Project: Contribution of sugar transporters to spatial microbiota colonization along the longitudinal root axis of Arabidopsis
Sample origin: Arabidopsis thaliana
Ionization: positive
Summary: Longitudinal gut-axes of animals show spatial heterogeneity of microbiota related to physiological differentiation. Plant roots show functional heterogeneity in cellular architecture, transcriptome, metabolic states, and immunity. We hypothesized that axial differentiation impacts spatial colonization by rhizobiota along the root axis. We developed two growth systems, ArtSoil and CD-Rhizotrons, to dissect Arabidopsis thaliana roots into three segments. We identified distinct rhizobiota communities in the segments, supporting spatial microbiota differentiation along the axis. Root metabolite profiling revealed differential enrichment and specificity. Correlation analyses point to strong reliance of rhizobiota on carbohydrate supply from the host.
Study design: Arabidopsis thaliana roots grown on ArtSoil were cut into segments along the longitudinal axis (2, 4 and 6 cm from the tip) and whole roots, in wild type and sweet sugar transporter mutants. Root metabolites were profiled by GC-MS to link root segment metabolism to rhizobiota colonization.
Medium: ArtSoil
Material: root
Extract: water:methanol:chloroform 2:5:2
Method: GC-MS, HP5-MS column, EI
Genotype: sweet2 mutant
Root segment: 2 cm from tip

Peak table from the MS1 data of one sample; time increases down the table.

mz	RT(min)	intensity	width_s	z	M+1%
113.0	16.03	2.1e3	10	-	-
437.2	16.03	6.7e3	11	-	-
308.1	16.05	6.8e3	2	-	-
438.2	16.06	2.9e3	10	-	-
309.1	16.06	2.7e3	5	-	-
347.1	16.06	2.0e3	7	-	-
277.1	16.07	4.3e3	5	-	-
118.0	16.07	1.9e3	9	-	-
307.1	16.08	1.1e4	5	-	-
263.1	16.08	2.8e3	6	-	-
250.0	16.08	1.9e3	6	-	-
278.1	16.08	1.8e3	5	-	-
466.1	16.08	1.6e3	4	-	-
248.0	16.09	2.9e3	5	-	-
209.0	16.09	2.3e3	8	-	-
262.1	16.09	7.1e3	4	-	-
249.1	16.09	5.2e3	5	-	-
351.1	16.09	3.4e3	5	1	35
334.1	16.09	2.4e3	6	-	-
91.0	16.09	4.0e3	8	-	-
208.0	16.09	3.5e3	5	-	-
306.1	16.10	4.8e3	4	-	-
119.0	16.10	4.6e3	7	-	-
291.1	16.10	4.1e3	3	1	31
233.0	16.10	3.2e3	8	-	-
161.0	16.10	1.9e3	5	-	-
117.0	16.10	1.2e4	5	-	-
157.0	16.10	6.1e3	5	-	-
221.1	16.10	5.6e3	5	-	-
220.1	16.10	5.4e3	2	-	-
321.1	16.10	4.8e3	5	-	-
163.0	16.10	4.2e3	3	-	-
230.0	16.10	3.3e3	4	-	-
345.1	16.10	2.9e3	5	-	-
155.0	16.10	2.8e3	3	-	-
333.1	16.10	2.1e3	3	-	-
247.0	16.10	1.9e3	5	-	-
287.0	16.10	1.8e3	5	-	-
222.0	16.10	1.7e3	3	-	-
243.1	16.10	1.4e4	2	1	29
